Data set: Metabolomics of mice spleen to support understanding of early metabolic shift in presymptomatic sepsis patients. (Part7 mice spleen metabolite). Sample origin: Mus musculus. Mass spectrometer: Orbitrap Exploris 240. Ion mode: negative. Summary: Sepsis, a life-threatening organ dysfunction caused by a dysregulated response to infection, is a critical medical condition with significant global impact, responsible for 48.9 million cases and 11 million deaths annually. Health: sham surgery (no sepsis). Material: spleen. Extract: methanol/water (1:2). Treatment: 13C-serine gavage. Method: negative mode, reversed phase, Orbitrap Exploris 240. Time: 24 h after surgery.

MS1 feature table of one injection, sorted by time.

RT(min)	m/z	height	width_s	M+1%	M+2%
6.76	401.241	7.2e4	3	-	-
6.76	161.850	7.0e4	7	-	-
6.76	163.847	6.8e4	7	-	-
6.76	129.867	6.6e4	8	-	-
6.76	209.834	6.2e4	8	-	-
6.76	245.887	5.6e4	10	-	-
6.76	374.222	5.3e4	3	-	-
6.76	230.843	4.2e4	14	-	-
6.76	197.808	3.9e4	7	-	-
6.76	195.811	3.8e4	5	-	-
6.76	334.177	3.7e4	3	-	-
6.77	422.078	1.9e5	3	-	-
6.77	185.845	1.6e5	10	-	-
6.77	412.050	1.5e5	3	-	-
6.77	660.279	8.6e4	3	-	-
6.77	219.863	7.2e4	15	-	-
6.77	207.012	6.3e4	4	-	-
6.77	721.889	6.0e4	3	82	-
6.77	154.974	5.0e4	62	-	-
6.77	210.867	4.3e4	36	-	-
6.78	183.848	2.2e5	21	-	-
6.78	134.865	1.6e5	61	-	-
6.78	248.887	1.4e5	65	-	-
6.78	197.890	1.2e5	44	-	-
6.78	307.130	9.5e4	3	-	-
6.78	151.884	5.5e4	19	-	-
6.78	250.884	5.5e4	50	-	-
6.79	243.890	1.4e5	43	-	-
6.79	221.842	8.2e4	9	-	-
6.79	270.971	5.7e4	55	-	-
6.79	228.846	5.2e4	7	-	-
6.79	846.881	4.6e4	3	-	-
6.79	159.066	4.4e4	7	-	-
6.80	513.255	1.6e5	4	24	-
6.80	233.861	8.1e4	9	-	-
6.80	170.833	8.1e4	15	-	-
6.80	834.903	6.0e4	3	-	-
6.80	435.238	5.5e4	4	-	-
6.80	235.858	5.3e4	8	-	-
6.80	279.906	5.0e4	20	-	-
6.80	462.258	4.5e4	3	-	-
6.80	293.885	4.1e4	20	-	-
6.80	159.869	3.9e4	43	-	-
6.80	187.873	3.9e4	15	-	-
6.81	442.217	2.6e5	3	19	-
6.82	461.089	9.9e4	3	-	-
6.84	314.209	2.0e5	3	-	-
6.84	890.944	1.2e5	3	101	-
6.84	330.203	1.1e5	3	-	-
6.84	531.187	9.9e4	3	-	-
6.84	563.124	9.5e4	3	-	-
6.84	331.036	7.6e4	3	-	-
6.84	357.214	6.4e4	7	-	-
6.84	271.065	6.4e4	3	-	-
6.85	377.081	2.5e5	3	-	-
6.85	345.143	2.4e5	3	-	-
6.85	367.052	1.6e5	3	-	-
6.85	379.081	1.4e5	3	-	-
6.85	413.131	1.2e5	3	-	-
6.85	420.083	1.1e5	3	-	-
6.85	435.056	1.1e5	3	-	-
6.85	406.084	1.0e5	3	-	-
6.85	445.068	1.0e5	3	-	-
6.85	418.084	8.5e4	2	-	-
6.85	903.997	8.1e4	3	-	-
6.85	230.140	8.1e4	3	-	-
6.85	490.066	8.1e4	3	-	-
6.85	523.011	7.8e4	3	-	-
6.85	236.979	7.1e4	5	-	-
6.85	410.055	6.6e4	3	-	-
6.85	377.041	6.5e4	4	-	-
6.85	590.999	4.5e4	3	-	-
6.85	407.114	4.0e4	3	-	-
6.86	673.314	1.8e5	3	-	-
6.86	614.239	1.5e5	3	32	-
6.86	300.193	1.0e5	3	-	-
6.86	425.027	8.0e4	3	-	-
6.86	474.239	7.8e4	2	-	-
6.86	637.246	7.6e4	3	-	-
6.86	480.037	4.4e4	3	-	-
6.87	692.256	2.5e5	3	34	-
6.87	641.258	1.5e5	3	-	-
6.87	578.263	8.3e4	3	-	-
6.87	570.221	8.2e4	3	-	-
6.87	723.185	7.1e4	3	-	-
6.87	713.156	6.4e4	3	-	-
6.87	340.224	5.0e4	3	-	-
6.88	709.341	1.4e5	3	66	-
6.88	937.458	6.7e4	3	-	-
6.88	102.933	4.1e4	7	-	-
6.88	755.869	3.5e4	3	-	-
6.89	844.445	1.1e5	3	74	-
6.89	133.907	5.8e4	24	-	-
6.89	663.316	5.0e4	3	-	-
6.89	219.951	4.3e4	22	-	-
6.89	289.895	3.9e4	17	-	-
6.90	673.821	2.6e5	3	66	-
6.90	357.128	2.0e5	3	-	-
6.90	289.141	1.6e5	3	-	-
6.90	243.135	1.0e5	3	-	-
6.90	616.800	7.7e4	3	73	-
6.90	198.113	4.8e4	3	-	-
6.91	131.071	3.6e4	15	-	-
6.92	456.063	8.3e4	3	-	-
6.92	446.034	5.6e4	3	-	-
6.92	372.214	4.6e4	5	-	-
6.93	723.336	5.8e4	3	-	-
6.93	348.193	4.4e4	3	-	-
6.95	358.198	6.3e4	4	-	-
6.95	529.250	5.0e4	3	-	-
6.95	791.324	3.8e4	3	-	-
6.96	748.848	2.7e5	5	91	-
6.96	384.175	2.2e5	3	-	-
6.96	827.882	1.8e5	3	120	-
6.96	333.178	9.6e4	3	-	-
6.96	102.933	4.6e4	5	-	-
6.96	270.182	4.1e4	3	-	-
6.97	616.311	1.5e5	3	-	-
6.97	514.325	6.7e4	3	-	-
6.97	565.322	6.7e4	3	-	-
6.97	510.312	4.1e4	3	-	-
6.97	88.042	3.8e4	3	-	-
6.98	472.260	1.9e5	3	-	-
6.98	272.162	1.1e5	3	-	-
6.98	819.322	5.4e4	4	-	-
6.98	803.354	3.6e4	3	-	-
6.99	498.330	2.0e5	3	30	-
6.99	756.525	1.6e5	3	-	-
6.99	138.907	1.3e5	107	-	-
7.00	171.066	2.4e5	3	-	-
7.00	410.227	2.0e5	3	-	-
7.00	442.165	1.8e5	3	-	-
7.00	431.128	1.4e5	3	-	-
7.00	441.157	1.3e5	3	-	-
7.00	478.215	1.2e5	3	-	-
7.00	401.223	1.2e5	3	27	-
7.00	432.135	1.0e5	3	-	-
7.00	470.110	8.5e4	3	-	-
7.00	395.151	8.5e4	3	-	-
7.00	468.113	7.8e4	3	-	-
7.00	478.142	6.9e4	3	-	-
7.00	488.169	6.1e4	3	-	-
7.00	196.025	5.5e4	3	-	-
7.00	471.168	5.3e4	3	-	-
7.00	334.177	5.1e4	3	-	-
7.00	136.984	4.9e4	42	-	-
7.00	556.157	4.6e4	3	-	-
7.00	318.192	4.5e4	3	-	-
7.00	491.119	4.4e4	3	-	-
7.00	437.163	3.8e4	3	-	-
7.01	199.043	8.3e4	3	-	-
7.01	152.978	5.5e4	64	-	-
7.01	799.370	4.4e4	3	-	-
7.01	163.040	4.2e4	3	-	-
7.01	127.076	3.8e4	4	-	-
7.02	244.985	2.5e5	4	-	-
7.02	130.944	1.5e5	23	-	-
7.02	180.989	1.3e5	5	-	-
7.02	770.368	7.3e4	3	80	-
7.03	734.851	8.9e4	3	79	-
7.03	376.224	6.4e4	5	29	-
7.03	458.212	5.5e4	3	-	-
7.03	374.211	5.3e4	3	-	-
7.03	137.024	4.4e4	4	-	-
7.05	274.112	7.8e4	3	-	-
7.05	591.208	7.6e4	3	-	-
7.05	243.124	4.8e4	4	-	-
7.05	102.934	4.3e4	3	-	-
7.05	477.215	4.2e4	3	-	-
7.05	214.926	3.8e4	47	-	-
7.05	241.054	3.7e4	3	-	-
7.06	557.331	1.2e5	3	-	-
7.06	334.036	5.0e4	3	-	-
7.06	157.087	4.0e4	4	-	-
7.07	510.312	4.3e4	3	-	-
7.08	514.325	8.8e4	3	-	-
7.08	285.080	7.0e4	3	-	-
7.08	487.306	6.4e4	3	-	-
7.08	565.322	5.4e4	3	-	-
7.08	901.416	4.4e4	3	151	-
7.09	477.285	9.1e4	3	-	-
7.09	182.989	6.9e4	7	-	-
7.09	356.255	6.5e4	6	-	-
7.09	255.087	6.4e4	3	-	-
7.09	879.965	4.0e4	3	-	-
7.10	230.986	1.3e5	3	-	-
7.10	470.249	4.2e4	6	-	-
7.11	227.093	1.7e5	3	-	-
7.11	261.134	1.4e5	3	-	-
7.11	776.893	1.0e5	3	-	-
7.11	271.166	5.9e4	2	-	-
7.11	690.276	4.5e4	3	-	-
7.14	102.933	5.4e4	9	-	-
7.15	213.015	4.3e4	5	-	-
7.17	372.214	1.4e5	3	-	-
7.17	486.208	8.5e4	3	-	-
7.17	604.793	3.6e4	20	-	-
7.19	239.093	2.5e5	3	-	-
7.19	398.191	9.0e4	3	-	-
7.19	195.103	5.4e4	3	-	-
